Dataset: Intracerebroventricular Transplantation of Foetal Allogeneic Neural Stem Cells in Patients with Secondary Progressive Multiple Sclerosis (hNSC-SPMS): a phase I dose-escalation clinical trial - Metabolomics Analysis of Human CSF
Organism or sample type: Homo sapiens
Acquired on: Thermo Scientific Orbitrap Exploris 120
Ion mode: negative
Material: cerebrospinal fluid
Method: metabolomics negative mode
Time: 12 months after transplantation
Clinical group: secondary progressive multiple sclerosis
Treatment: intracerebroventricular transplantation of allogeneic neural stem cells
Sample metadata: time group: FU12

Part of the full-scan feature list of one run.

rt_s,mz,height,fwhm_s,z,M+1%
35,348.8993,9.0e4,2,-,-
35,101.0608,8.8e4,21,-,-
35,314.9270,8.0e4,2,-,-
35,242.8913,7.8e4,2,-,-
35,160.9391,7.7e4,2,-,-
35,244.9979,7.5e4,3,-,-
35,168.9111,7.3e4,2,-,-
35,367.8865,7.2e4,3,-,-
35,344.9067,1.2e6,2,1,7
35,98.9559,9.1e5,3,-,-
35,216.9094,6.3e5,4,-,-
35,438.9665,6.2e5,2,-,-
35,310.9692,4.1e5,3,-,-
35,442.8743,3.8e5,2,-,-
35,406.9923,3.1e5,2,-,-
35,273.0103,2.9e5,3,-,-
35,294.9404,2.3e5,2,-,-
35,536.9339,2.1e5,2,1,25
35,444.8698,1.9e5,2,-,-
35,440.9616,1.8e5,2,-,-
35,240.8958,1.8e5,2,-,-
35,425.0030,1.4e5,3,-,-
35,460.9484,1.1e5,2,-,-
35,368.8842,8.8e4,3,-,-
35,350.8100,8.7e4,3,-,-
35,496.8816,8.1e4,2,-,-
35,279.9371,7.8e4,2,-,-
35,312.9533,7.4e4,2,-,-
35,206.9427,7.4e4,3,-,-
35,466.8515,7.1e4,2,-,-
35,518.9613,6.4e4,2,-,-
35,196.9232,3.9e5,3,-,-
35,330.8419,1.2e5,4,-,-
35,424.9016,9.3e4,2,-,-
35,592.8537,8.5e4,1,-,-
35,594.8490,7.7e4,2,-,-
35,275.0079,7.2e4,2,-,-
36,254.9816,5.9e5,4,-,-
36,348.8145,2.0e5,2,-,-
36,248.9785,1.9e5,4,-,-
36,304.8981,1.7e5,1,-,-
36,132.9001,1.7e5,1,-,-
36,420.9937,1.2e5,3,-,-
36,237.0074,7.0e5,5,-,-
36,135.8948,5.3e5,3,-,-
36,264.9433,4.1e5,2,-,-
36,481.6596,4.0e5,5,-,-
36,260.0776,2.6e5,5,-,-
36,98.9643,2.3e5,3,-,-
36,154.9987,2.3e5,2,-,-
36,189.8543,1.8e5,2,-,-
36,286.8240,1.7e5,1,-,-
36,266.9017,1.6e5,3,-,-
36,220.9157,1.4e5,3,-,-
36,192.9583,1.3e5,2,-,-
36,436.0484,8.6e4,4,-,-
36,304.0803,6.3e4,4,-,-
36,188.8565,6.9e5,2,-,-
36,147.0298,6.0e5,1,-,-
36,286.9088,5.7e5,3,-,-
36,264.9056,2.6e5,3,-,-
36,156.9158,1.8e5,2,-,-
36,259.0225,1.7e5,5,-,-
36,266.9404,1.7e5,2,-,-
36,217.0162,1.5e5,3,-,-
36,145.0143,1.5e5,3,-,-
36,140.9665,1.2e5,2,-,-
36,168.9142,1.2e5,1,-,-
36,158.9391,1.1e5,3,-,-
36,261.0728,7.8e4,4,-,-
36,236.0236,7.7e4,1,-,-
37,92.9280,9.1e5,1,-,-
37,154.9188,7.2e5,2,-,-
37,178.9051,6.4e5,3,-,-
37,208.8574,2.9e5,2,-,-
37,180.9004,2.8e5,2,-,-
37,189.0042,2.6e5,3,-,-
37,268.8511,1.7e5,2,-,-
37,599.1943,1.6e5,5,-,-
37,174.0409,1.5e5,3,-,-
37,210.0286,1.5e5,3,-,-
37,170.8837,1.5e5,3,-,-
37,182.8977,1.4e5,3,-,-
37,154.9062,1.3e5,2,-,-
37,159.0300,9.0e4,4,-,-
37,177.0406,8.8e4,3,-,-
37,146.0347,8.6e4,4,-,-
37,78.9591,7.5e4,5,-,-
37,283.9140,7.8e5,3,-,-
37,206.8605,4.1e5,2,-,-
37,132.9368,3.5e5,2,-,-
37,179.9030,3.0e5,3,-,-
37,180.9024,1.5e5,3,-,-
37,646.1308,1.5e5,4,-,-
37,275.1250,1.4e5,2,-,-
37,294.7085,1.4e5,1,-,-
37,99.0088,1.3e5,3,-,-
37,326.0649,1.1e5,3,-,-
37,293.0450,1.1e5,4,-,-
37,367.2432,9.2e4,4,-,-
37,285.9157,9.0e4,2,-,-
37,85.0294,9.4e5,3,1,8
37,161.0456,7.8e5,4,-,-
37,205.0353,4.6e5,4,-,-
37,558.1675,4.3e5,2,-,-
37,133.0143,3.4e5,2,-,-
37,197.8079,3.1e5,3,-,-
37,285.9112,3.1e5,3,-,-
37,146.0459,2.4e5,4,-,-
37,209.0302,2.3e5,3,-,-
37,128.0353,2.0e5,2,-,-
37,189.0405,1.8e5,2,-,-
37,355.0882,1.8e5,2,-,-
37,169.8317,1.5e5,3,-,-
37,302.0994,1.1e5,3,-,-
37,188.0564,1.1e5,3,-,-
37,252.0184,7.5e4,4,-,-
37,155.8656,7.3e4,3,-,-
37,202.0722,6.5e5,3,-,-
37,130.9986,2.7e5,3,-,-
37,199.8050,1.9e5,2,-,-
37,482.1612,1.6e5,3,-,-
37,294.9934,1.4e5,3,-,-
37,204.0335,1.4e5,3,-,-
37,423.0739,1.4e5,3,-,-
37,396.1147,1.3e5,3,-,-
37,344.0753,1.2e5,3,-,-
37,181.9000,1.1e5,3,-,-
37,292.7121,1.0e5,2,-,-
37,328.4842,9.6e4,2,-,-
37,500.3215,8.2e4,3,-,-
37,229.0118,6.6e4,2,-,-
38,499.0896,4.5e5,4,1,34
38,193.0352,4.2e5,2,-,-
38,96.9698,4.1e5,4,-,-
38,645.1303,3.4e5,4,-,-
38,241.0118,3.1e5,3,-,-
38,132.0303,2.5e5,3,-,-
38,647.1274,2.3e5,4,1,42
38,117.0193,2.2e5,4,-,-
38,195.8109,2.0e5,3,-,-
38,88.9880,2.0e5,3,-,-
38,248.0235,1.8e5,3,-,-
38,226.9964,1.4e5,3,-,-
38,288.7784,1.3e5,3,-,-
38,98.9668,1.3e5,4,-,-
38,290.0883,1.3e5,3,-,-
38,349.0549,7.1e4,3,-,-
38,571.1117,5.0e5,4,1,42
38,193.9789,2.4e5,3,-,-
38,197.9732,1.6e5,3,-,-
38,170.8323,1.5e5,2,-,-
38,330.4812,1.3e5,2,-,-
38,356.9828,1.2e5,1,-,-
38,307.1147,1.2e5,3,-,-
38,677.6646,1.2e5,1,-,-
38,231.0986,1.2e5,2,-,-
38,171.0412,1.2e5,2,-,-
38,515.9913,1.1e5,2,-,-
38,123.9493,1.0e5,2,-,-
38,499.6566,9.7e4,1,-,-
38,261.9847,9.4e4,2,-,-
38,462.9892,8.1e4,2,-,-
38,639.6669,6.8e4,2,-,-
38,274.1045,1.2e6,3,1,13
38,171.0065,6.8e5,3,-,-
38,267.0722,4.7e5,3,-,-
38,140.9759,4.3e5,2,-,-
38,70.9461,4.0e5,3,-,-
38,195.9760,2.8e5,3,-,-
38,333.0593,2.6e5,3,-,-
38,259.0130,2.4e5,2,-,-
38,230.0670,2.1e5,4,-,-
38,695.9979,2.1e5,2,-,-
38,695.3328,2.0e5,2,-,-
38,89.9697,2.0e5,2,-,-
38,837.5082,1.6e5,2,-,-
38,211.0013,1.4e5,3,-,-
38,719.1493,1.4e5,3,1,66
38,696.6642,1.3e5,1,-,-
38,559.1710,1.2e5,2,-,-
38,802.0040,1.1e5,1,-,-
38,160.0377,1.0e5,10,-,-
38,498.9902,1.0e5,2,-,-
38,692.6689,9.7e4,1,-,-
38,659.3311,9.5e4,2,-,-
38,730.6691,9.4e4,1,-,-
38,301.9826,8.6e4,2,-,-
38,236.0677,7.5e4,1,-,-
38,838.3384,6.8e4,2,3,211
38,75.0088,5.7e5,3,-,-
38,170.8294,3.7e5,2,-,-
38,838.0059,2.9e5,2,-,-
38,87.9726,2.7e5,3,-,-
38,72.9431,2.5e5,3,-,-
38,840.0020,1.9e5,2,-,-
38,694.0011,1.8e5,2,-,-
38,225.0616,1.7e5,2,-,-
38,839.3375,1.6e5,3,-,-
38,125.9464,1.3e5,3,-,-
